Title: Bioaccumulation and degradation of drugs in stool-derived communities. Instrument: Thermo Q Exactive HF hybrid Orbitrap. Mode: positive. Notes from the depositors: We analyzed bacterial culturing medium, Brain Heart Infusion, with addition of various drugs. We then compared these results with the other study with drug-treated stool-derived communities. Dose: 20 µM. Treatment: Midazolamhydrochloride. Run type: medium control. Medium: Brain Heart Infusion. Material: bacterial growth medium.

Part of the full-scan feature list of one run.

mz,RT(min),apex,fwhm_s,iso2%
73.0652,0.42,3.8e6,2,-
181.1334,0.42,2.6e6,3,-
138.0913,0.42,2.3e6,2,-
430.2007,0.42,1.6e6,2,-
170.1175,0.42,1.3e6,2,-
184.1332,0.42,1.1e6,2,-
146.0600,0.42,1.1e6,3,-
218.1174,0.42,9.9e5,1,-
117.0911,0.42,9.7e5,3,-
251.1853,0.42,8.6e5,1,-
219.1128,0.42,7.6e5,3,-
194.1175,0.42,7.6e5,3,-
89.0601,0.42,7.5e5,5,-
116.1071,0.42,6.6e5,1,-
196.1333,0.42,6.2e5,5,-
453.3065,0.42,5.6e5,3,-
167.1178,0.42,4.8e6,4,-
193.1700,0.42,4.3e6,1,-
135.1015,0.42,3.6e6,2,-
163.5464,0.42,3.2e6,1,-
180.1018,0.42,3.1e6,3,-
111.0204,0.42,3.0e6,2,-
227.1752,0.42,2.8e6,1,-
116.1435,0.42,2.7e6,2,-
207.1854,0.42,2.7e6,1,-
213.1596,0.42,2.5e6,2,-
110.5220,0.42,2.4e6,2,-
181.9882,0.42,2.3e6,6,-
95.0607,0.42,1.9e6,1,-
291.1161,0.42,1.8e6,2,-
138.0550,0.42,1.8e6,7,-
393.1219,0.42,1.6e6,2,-
368.1262,0.42,1.5e6,3,-
120.0445,0.42,1.4e6,4,-
193.1336,0.42,1.4e6,2,-
207.1127,0.42,1.4e6,2,-
99.5125,0.42,1.3e6,1,-
102.0915,0.42,1.3e6,3,-
122.0716,0.42,1.2e6,2,-
226.0120,0.42,1.1e6,7,-
327.1994,0.42,1.1e6,2,-
356.2535,0.42,1.0e6,3,-
327.9190,0.42,9.2e5,3,-
140.0706,0.42,8.8e5,3,-
83.0608,0.42,7.6e5,3,-
182.1176,0.42,7.5e5,7,-
181.9927,0.42,6.0e5,3,-
328.0594,0.43,4.7e6,2,-
82.0211,0.43,4.6e6,2,-
81.7711,0.43,4.5e6,2,-
265.0968,0.43,2.7e6,2,-
81.7726,0.43,2.5e6,2,-
359.8181,0.43,2.2e6,2,-
354.1108,0.43,1.9e6,2,-
325.0773,0.43,1.7e6,3,-
433.8187,0.43,1.7e6,2,-
467.0367,0.43,1.4e6,2,-
285.8935,0.43,1.4e6,2,-
82.2704,0.43,1.4e6,2,-
261.1595,0.43,1.4e6,2,-
231.1125,0.43,1.4e6,1,-
120.0809,0.43,1.2e6,11,-
179.1178,0.43,1.1e6,3,-
350.1003,0.43,1.1e6,2,-
178.0862,0.43,1.1e6,4,-
82.2718,0.43,9.7e5,2,-
246.8625,0.43,9.1e5,2,-
183.9840,0.43,7.8e5,4,-
303.9040,0.43,7.0e5,2,-
177.1022,0.43,6.8e5,5,-
81.7698,0.43,6.7e5,2,-
193.0971,0.43,5.4e5,4,-
106.0501,0.43,4.4e5,9,-
386.0797,0.44,4.2e6,3,-
328.0640,0.44,3.9e6,2,-
198.1317,0.44,3.5e6,7,-
713.0854,0.44,2.8e6,3,88
326.9201,0.44,2.4e6,4,-
717.0809,0.44,1.2e6,3,-
310.0923,0.44,9.5e5,1,-
332.9117,0.44,9.4e5,2,-
65.0061,0.44,9.2e5,2,-
166.1226,0.44,8.5e5,3,-
405.8244,0.44,8.4e5,2,-
121.0648,0.44,6.0e5,3,-
61.2823,0.44,5.0e5,3,-
284.1392,0.44,4.3e6,3,-
183.1128,0.44,2.8e6,7,-
90.0553,0.44,2.7e6,7,-
308.0949,0.44,2.4e6,2,-
370.0516,0.44,2.1e6,4,-
102.0552,0.44,1.0e6,4,-
107.0528,0.44,7.7e5,5,-
160.0757,0.44,6.4e5,2,-
169.0608,0.44,6.0e5,2,-
61.2815,0.44,5.5e5,2,-
124.0758,0.45,2.2e6,2,-
194.1539,0.45,1.7e6,15,-
88.0760,0.45,1.1e6,6,-
292.1246,0.45,9.6e5,2,-
136.0757,0.45,8.3e5,10,-
192.1130,0.45,7.9e5,6,-
126.0551,0.45,7.0e5,5,-
202.1227,0.45,6.6e5,13,-
107.0329,0.45,5.0e5,4,-
186.1124,0.45,4.9e5,8,-
122.0966,0.45,4.3e6,3,-
220.1444,0.45,2.9e6,3,-
188.0930,0.45,2.5e6,2,-
151.0866,0.45,1.8e6,6,-
108.0810,0.45,1.6e6,2,-
120.0656,0.45,7.7e5,12,-
300.1704,0.45,6.8e5,2,-
327.0302,0.45,4.8e5,2,-
155.1179,0.45,3.7e5,5,-
162.0662,0.46,4.6e6,5,-
114.0915,0.46,4.2e6,7,-
239.9953,0.46,2.9e6,5,-
128.0707,0.46,2.4e6,7,-
385.9255,0.46,2.4e6,3,-
188.0740,0.46,1.4e6,6,-
61.0402,0.46,1.1e6,8,-
140.1070,0.46,1.1e6,2,-
201.9910,0.46,9.5e5,4,-
318.8864,0.46,6.1e5,2,-
286.1546,0.46,5.6e5,2,-
427.0621,0.46,5.0e5,4,-
64.0162,0.46,4.6e5,7,-
105.9542,0.46,4.2e5,6,-
157.1336,0.46,3.4e5,5,-
281.0219,0.47,3.8e6,5,10
233.1033,0.47,1.5e6,7,-
379.1061,0.47,1.1e6,5,-
192.1019,0.47,9.7e5,9,-
103.9559,0.47,7.5e5,5,-
172.9564,0.47,6.5e5,5,-
127.0867,0.47,5.7e5,5,-
147.1128,0.47,5.7e5,4,-
367.1065,0.47,5.2e5,5,-
147.0917,0.47,4.7e5,2,-
341.9239,0.47,4.5e5,5,-
379.9626,0.47,4.1e5,4,-
147.9837,0.47,4.0e5,5,-
241.9957,0.47,3.8e5,3,-
100.1124,0.47,3.7e5,5,-
378.9309,0.47,3.5e5,2,-
148.0604,0.47,3.5e5,6,-
218.1539,0.47,3.5e5,5,-
184.1809,0.47,3.4e5,3,-
139.9982,0.47,3.4e5,4,-
255.0764,0.47,2.4e6,2,-
201.1234,0.47,8.7e5,2,-
239.0114,0.47,6.7e5,3,-
317.2070,0.47,6.6e5,3,-
175.1190,0.47,4.9e5,6,-
680.4799,0.47,4.2e5,5,-
167.0896,0.47,3.8e5,5,-
663.4537,0.47,3.6e5,3,-
228.1231,0.48,7.4e5,5,-
91.0216,0.48,3.6e5,4,-
354.2387,0.49,1.1e6,2,-
194.1289,0.49,1.1e6,7,-
315.1915,0.49,8.3e5,2,-
230.1752,0.49,6.7e5,2,-
232.1180,0.49,3.4e5,6,-
145.9545,0.49,3.4e5,5,-
210.1124,0.49,1.9e6,6,-
301.1758,0.49,1.7e6,2,-
327.1915,0.49,1.0e6,2,-
209.1285,0.49,1.0e6,9,-
297.0533,0.49,7.8e5,7,-
216.1594,0.49,7.6e5,2,-
442.9836,0.49,7.0e5,3,-
214.1069,0.49,6.8e5,4,-
342.9314,0.49,5.2e5,2,-
301.9047,0.49,4.2e5,2,-
207.1240,0.49,3.9e5,5,-
246.1127,0.49,3.4e5,5,-
227.1754,0.49,3.3e5,3,-
155.9742,0.50,1.7e6,3,-
199.0011,0.50,1.1e6,3,-
154.1056,0.50,1.0e6,5,-
303.0428,0.50,1.0e6,3,-
168.1019,0.50,9.8e5,9,-
407.9462,0.50,7.3e5,3,-
173.9848,0.50,5.6e5,2,-
170.0812,0.50,5.2e5,7,-
163.0696,0.50,4.4e5,4,-
262.1076,0.50,4.3e5,3,-
92.0372,0.50,3.5e5,5,-
99.0139,0.50,3.3e5,2,-
158.0812,0.51,1.3e6,9,-
253.1546,0.51,1.2e6,3,-
340.2231,0.51,9.1e5,3,-
264.1595,0.51,6.8e5,3,-
156.0656,0.51,5.5e5,3,-
158.1540,0.51,4.6e5,5,-
164.0706,0.51,2.4e6,6,-
144.1019,0.51,2.0e6,5,-
215.0849,0.51,1.1e6,5,-
